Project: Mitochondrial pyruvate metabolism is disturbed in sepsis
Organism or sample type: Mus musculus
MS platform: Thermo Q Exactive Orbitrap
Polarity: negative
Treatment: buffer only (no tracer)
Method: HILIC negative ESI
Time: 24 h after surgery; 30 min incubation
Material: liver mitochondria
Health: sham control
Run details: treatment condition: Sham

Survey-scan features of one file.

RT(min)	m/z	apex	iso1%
1.54	601.221	1.0e6	27
1.54	201.088	8.3e5	-
1.54	516.204	7.8e5	-
1.54	622.219	7.2e5	-
1.54	264.108	5.5e5	-
1.54	616.257	5.4e5	-
1.54	608.204	4.5e5	-
1.55	501.192	1.1e7	20
1.55	563.182	1.1e7	22
1.55	487.177	1.1e7	18
1.55	466.122	5.9e6	15
1.55	531.203	5.8e6	18
1.55	430.155	4.2e6	18
1.55	503.161	4.1e6	20
1.55	517.188	3.2e6	20
1.55	459.043	2.7e6	14
1.55	558.215	1.9e6	25
1.55	574.210	1.4e6	-
1.55	458.046	1.4e6	-
1.55	802.280	1.3e6	-
1.55	205.082	1.1e6	-
1.55	457.048	1.1e6	-
1.55	829.291	1.0e6	37
1.55	533.183	9.6e5	-
1.55	606.224	7.0e5	-
1.55	503.171	6.2e5	-
1.55	524.165	5.2e5	-
1.55	808.236	4.7e5	-
1.55	560.194	4.6e5	-
1.55	549.166	4.5e5	-
1.56	845.274	1.0e7	33
1.56	446.150	9.5e6	17
1.56	377.083	6.6e6	13
1.56	432.133	5.3e6	16
1.56	404.102	5.1e6	13
1.56	417.123	5.0e6	-
1.56	556.165	4.4e6	25
1.56	433.118	2.5e6	13
1.56	76.027	2.3e6	-
1.56	473.161	2.3e6	22
